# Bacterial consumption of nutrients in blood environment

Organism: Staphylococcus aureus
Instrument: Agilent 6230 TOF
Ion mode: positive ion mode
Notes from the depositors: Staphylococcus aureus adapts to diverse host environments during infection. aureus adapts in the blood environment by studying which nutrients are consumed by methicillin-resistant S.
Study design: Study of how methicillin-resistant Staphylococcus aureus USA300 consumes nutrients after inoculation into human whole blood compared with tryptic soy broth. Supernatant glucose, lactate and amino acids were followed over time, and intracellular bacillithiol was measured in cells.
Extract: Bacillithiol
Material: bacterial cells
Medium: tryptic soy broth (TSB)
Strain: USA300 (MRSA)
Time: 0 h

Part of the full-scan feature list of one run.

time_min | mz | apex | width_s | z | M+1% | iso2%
2.70 | 426.211 | 9.9e3 | 14 | - | - | -
2.70 | 267.114 | 9.4e3 | 8 | - | - | -
2.70 | 200.188 | 7.3e3 | 29 | - | - | -
2.71 | 356.327 | 2.3e4 | 7 | - | - | -
2.71 | 823.300 | 1.7e4 | 55 | - | - | -
2.71 | 174.141 | 1.1e4 | 26 | - | - | -
2.71 | 137.066 | 1.1e4 | 9 | - | - | -
2.71 | 466.334 | 9.6e3 | 12 | - | - | -
2.71 | 260.170 | 9.2e3 | 63 | - | - | -
2.71 | 241.109 | 8.9e3 | 24 | - | - | -
2.71 | 157.131 | 8.3e3 | 14 | - | - | -
2.71 | 527.429 | 7.8e3 | 8 | - | - | -
2.71 | 708.509 | 7.4e3 | 198 | - | - | -
2.71 | 296.270 | 7.2e3 | 18 | - | - | -
2.73 | 215.131 | 1.2e4 | 48 | - | - | -
2.73 | 625.347 | 6.9e3 | 60 | - | - | -
2.75 | 289.156 | 3.4e4 | 9 | - | - | -
2.75 | 349.152 | 2.7e4 | 6 | - | - | -
2.75 | 149.118 | 1.8e4 | 158 | - | - | -
2.75 | 327.114 | 1.3e4 | 8 | - | - | -
2.75 | 451.294 | 9.8e3 | 16 | - | - | -
2.75 | 403.230 | 9.1e3 | 36 | - | - | -
2.75 | 216.113 | 7.0e3 | 5 | - | - | -
2.75 | 521.342 | 7.0e3 | 24 | - | - | -
2.76 | 397.227 | 1.3e4 | 121 | - | - | -
2.76 | 280.167 | 1.1e4 | 30 | - | - | -
2.76 | 479.304 | 9.0e3 | 42 | - | - | -
2.76 | 449.254 | 6.9e3 | 10 | - | - | -
2.78 | 394.243 | 1.5e4 | 24 | - | - | -
2.78 | 295.211 | 9.9e3 | 11 | - | - | -
2.78 | 546.406 | 9.4e3 | 171 | - | - | -
2.78 | 361.229 | 9.2e3 | 22 | - | - | -
2.78 | 582.423 | 7.0e3 | 23 | - | - | -
2.80 | 394.176 | 2.2e4 | 11 | - | - | -
2.80 | 341.269 | 1.0e4 | 43 | - | - | -
2.80 | 426.220 | 9.9e3 | 19 | - | - | -
2.80 | 90.089 | 9.6e3 | 15 | - | - | -
2.81 | 295.155 | 8.7e3 | 11 | - | - | -
2.81 | 318.225 | 7.8e3 | 12 | - | - | -
2.81 | 197.146 | 7.4e3 | 8 | - | - | -
2.83 | 385.349 | 2.0e4 | 221 | - | - | -
2.83 | 380.341 | 1.8e4 | 326 | - | - | -
2.83 | 516.418 | 9.4e3 | 157 | - | - | -
2.83 | 721.494 | 7.6e3 | 154 | - | - | -
2.85 | 644.547 | 8.0e3 | 7 | - | - | -
2.85 | 325.050 | 7.8e3 | 67 | - | - | -
2.86 | 284.299 | 2.3e4 | 201 | - | - | -
2.86 | 306.086 | 1.2e4 | 8 | - | - | -
2.86 | 463.326 | 1.2e4 | 10 | - | - | -
2.86 | 423.072 | 8.0e3 | 5 | - | - | -
2.90 | 344.082 | 9.5e3 | 158 | - | - | -
2.91 | 349.159 | 2.6e4 | 7 | - | - | -
2.91 | 344.233 | 1.6e4 | 265 | - | - | -
2.91 | 298.119 | 1.3e4 | 21 | - | - | -
2.91 | 466.333 | 9.3e3 | 13 | - | - | -
2.91 | 539.515 | 8.5e3 | 81 | - | - | -
2.91 | 450.300 | 7.9e3 | 26 | - | - | -
2.91 | 200.188 | 7.4e3 | 33 | - | - | -
2.91 | 486.273 | 7.2e3 | 25 | - | - | -
2.91 | 542.230 | 7.0e3 | 13 | - | - | -
2.93 | 426.213 | 9.5e3 | 14 | - | - | -
2.93 | 1129.496 | 8.6e3 | 347 | - | - | -
2.95 | 497.284 | 9.0e3 | 16 | - | - | -
2.98 | 350.329 | 3.4e4 | 317 | - | - | -
2.98 | 151.106 | 1.0e4 | 7 | - | - | -
2.98 | 286.274 | 9.8e3 | 66 | - | - | -
2.98 | 310.313 | 8.4e3 | 149 | - | - | -
2.98 | 644.538 | 8.0e3 | 25 | - | - | -
2.98 | 452.376 | 7.5e3 | 5 | - | - | -
2.98 | 507.339 | 7.1e3 | 8 | - | - | -
3.00 | 184.069 | 2.4e4 | 8 | - | - | -
3.00 | 226.182 | 1.8e4 | 213 | - | - | -
3.00 | 447.351 | 1.2e4 | 179 | - | - | -
3.00 | 212.152 | 1.0e4 | 117 | - | - | -
3.00 | 267.114 | 9.6e3 | 6 | - | - | -
3.00 | 270.111 | 9.1e3 | 40 | - | - | -
3.00 | 197.149 | 9.0e3 | 8 | - | - | -
3.00 | 527.436 | 8.3e3 | 21 | - | - | -
3.00 | 364.315 | 6.9e3 | 13 | - | - | -
3.01 | 709.507 | 1.5e4 | 129 | - | - | -
3.01 | 206.051 | 1.1e4 | 7 | - | - | -
3.01 | 169.087 | 8.2e3 | 46 | - | - | -
3.01 | 539.510 | 7.9e3 | 10 | - | - | -
3.01 | 415.300 | 7.6e3 | 13 | - | - | -
3.03 | 323.189 | 7.2e3 | 13 | - | - | -
3.05 | 264.196 | 8.7e3 | 59 | - | - | -
3.05 | 263.183 | 7.4e3 | 21 | - | - | -
3.06 | 140.080 | 1.1e4 | 21 | - | - | -
3.08 | 413.307 | 1.4e4 | 29 | - | - | -
3.08 | 525.274 | 1.3e4 | 15 | 1 | 47 | -
3.08 | 369.262 | 1.1e4 | 6 | - | - | -
3.08 | 547.259 | 1.1e4 | 12 | - | - | -
3.08 | 341.268 | 1.1e4 | 39 | - | - | -
3.08 | 381.209 | 9.7e3 | 76 | - | - | -
3.08 | 125.088 | 8.8e3 | 65 | - | - | -
3.08 | 451.310 | 8.2e3 | 11 | - | - | -
3.08 | 733.498 | 7.6e3 | 67 | - | - | -
3.10 | 395.360 | 1.4e4 | 321 | - | - | -
3.10 | 794.324 | 9.8e3 | 363 | - | - | -
3.10 | 831.552 | 8.9e3 | 6 | - | - | -
3.10 | 419.306 | 7.2e3 | 42 | - | - | -
3.11 | 297.063 | 3.2e4 | 201 | - | - | -
3.11 | 174.140 | 1.1e4 | 24 | - | - | -
3.11 | 165.105 | 1.0e4 | 5 | - | - | -
3.11 | 554.399 | 7.1e3 | 30 | - | - | -
3.11 | 53.003 | 7.0e3 | 12 | - | - | -
3.11 | 299.064 | 7.0e3 | 14 | - | - | -
3.13 | 349.152 | 2.9e4 | 79 | - | - | -
3.13 | 881.334 | 1.6e4 | 80 | - | - | -
3.13 | 399.195 | 1.0e4 | 6 | - | - | -
3.15 | 726.527 | 2.7e4 | 108 | 1 | 47 | -
3.15 | 424.361 | 1.3e4 | 38 | - | - | -
3.15 | 155.116 | 7.7e3 | 132 | - | - | -
3.15 | 644.543 | 7.7e3 | 15 | - | - | -
3.18 | 259.190 | 1.1e4 | 52 | - | - | -
3.18 | 590.442 | 8.3e3 | 10 | - | - | -
3.18 | 1172.517 | 7.8e3 | 302 | - | - | -
3.18 | 197.149 | 7.7e3 | 9 | - | - | -
3.18 | 265.106 | 7.4e3 | 7 | - | - | -
3.18 | 250.182 | 7.3e3 | 34 | - | - | -
3.18 | 241.104 | 7.1e3 | 7 | - | - | -
3.18 | 224.105 | 7.0e3 | 13 | - | - | -
3.20 | 378.324 | 7.2e3 | 13 | - | - | -
3.21 | 144.050 | 2.0e4 | 10 | - | - | -
3.21 | 540.437 | 1.3e4 | 95 | - | - | -
3.21 | 452.381 | 8.3e3 | 14 | - | - | -
3.23 | 710.506 | 7.0e3 | 76 | - | - | -
3.25 | 244.195 | 1.5e4 | 180 | - | - | -
3.25 | 753.474 | 1.3e4 | 105 | - | - | -
3.25 | 881.278 | 1.3e4 | 12 | - | - | -
3.26 | 538.520 | 3.4e4 | 139 | - | - | -
3.26 | 468.112 | 2.2e4 | 209 | - | - | -
3.26 | 388.261 | 1.3e4 | 67 | - | - | -
3.26 | 467.121 | 1.2e4 | 185 | - | - | -
3.26 | 483.284 | 1.2e4 | 64 | - | - | -
3.26 | 206.140 | 7.3e3 | 5 | - | - | -
3.28 | 785.505 | 2.4e4 | 19 | 1 | 52 | -
3.28 | 393.216 | 1.3e4 | 43 | - | - | -
3.28 | 365.176 | 1.1e4 | 25 | - | - | -
3.28 | 831.551 | 1.1e4 | 7 | - | - | -
3.28 | 580.324 | 1.0e4 | 9 | - | - | -
3.28 | 157.134 | 1.0e4 | 113 | - | - | -
3.28 | 361.232 | 8.9e3 | 31 | - | - | -
3.28 | 209.165 | 6.9e3 | 8 | - | - | -
3.30 | 581.351 | 2.6e4 | 20 | - | - | -
3.30 | 732.492 | 2.2e4 | 105 | - | - | -
3.30 | 408.338 | 1.2e4 | 6 | - | - | -
3.30 | 138.041 | 9.7e3 | 55 | - | - | -
3.30 | 882.350 | 9.3e3 | 41 | - | - | -
3.30 | 845.565 | 9.3e3 | 6 | - | - | -
3.30 | 432.291 | 9.2e3 | 27 | - | - | -
3.30 | 824.304 | 8.1e3 | 61 | - | - | -
3.35 | 184.068 | 2.4e4 | 5 | - | - | -
3.35 | 881.362 | 1.5e4 | 12 | - | - | -
3.35 | 408.347 | 1.2e4 | 7 | - | - | -
3.35 | 90.089 | 1.2e4 | 21 | - | - | -
3.35 | 490.227 | 1.2e4 | 76 | - | - | -
3.35 | 206.050 | 1.2e4 | 8 | - | - | -
3.35 | 350.157 | 7.8e3 | 5 | - | - | -
3.36 | 512.420 | 1.2e4 | 224 | - | - | -
3.36 | 460.307 | 8.7e3 | 68 | - | - | -
3.36 | 451.310 | 8.4e3 | 11 | - | - | -
3.36 | 579.361 | 8.3e3 | 88 | - | - | -
3.36 | 381.201 | 7.5e3 | 10 | - | - | -
3.36 | 553.509 | 7.1e3 | 73 | - | - | -
3.38 | 295.156 | 7.8e3 | 11 | - | - | -
3.40 | 174.141 | 1.1e4 | 13 | - | - | -
3.40 | 925.398 | 1.1e4 | 412 | - | - | -
3.40 | 125.087 | 8.9e3 | 6 | - | - | -
3.40 | 142.119 | 8.2e3 | 95 | - | - | -
3.40 | 460.303 | 8.0e3 | 9 | - | - | -
3.41 | 314.307 | 1.8e4 | 198 | - | - | -
3.43 | 566.569 | 1.3e4 | 114 | - | - | -
3.43 | 425.219 | 1.0e4 | 47 | - | - | -
3.43 | 229.200 | 7.7e3 | 130 | - | - | -
3.45 | 340.349 | 1.5e4 | 181 | - | - | -
3.45 | 408.340 | 1.1e4 | 7 | - | - | -
3.45 | 197.149 | 8.7e3 | 8 | - | - | -
3.45 | 144.115 | 7.7e3 | 6 | - | - | -
3.45 | 364.323 | 7.1e3 | 9 | - | - | -
3.45 | 547.399 | 7.0e3 | 39 | - | - | -
3.45 | 745.347 | 6.9e3 | 114 | - | - | -
3.46 | 547.259 | 1.1e4 | 10 | - | - | -
3.46 | 325.324 | 1.0e4 | 174 | - | - | -
3.46 | 403.228 | 9.3e3 | 43 | - | - | -
3.46 | 590.449 | 8.3e3 | 110 | - | - | -
3.48 | 170.122 | 7.7e3 | 78 | - | - | -
3.48 | 299.064 | 6.9e3 | 19 | - | - | -
3.50 | 424.359 | 1.4e4 | 16 | - | - | -
3.50 | 365.183 | 1.0e4 | 9 | - | - | -
3.50 | 392.293 | 9.4e3 | 30 | - | - | -
3.50 | 166.103 | 8.2e3 | 64 | - | - | -
3.50 | 200.187 | 7.2e3 | 34 | - | - | -
3.51 | 267.086 | 1.1e4 | 6 | - | - | -
3.51 | 724.515 | 7.6e3 | 116 | - | - | -
3.53 | 245.103 | 2.0e4 | 7 | - | - | -
3.53 | 342.336 | 1.6e4 | 151 | - | - | -
3.53 | 235.142 | 1.3e4 | 24 | - | - | -
3.53 | 452.385 | 8.9e3 | 11 | - | - | -
3.53 | 226.103 | 7.9e3 | 5 | - | - | -
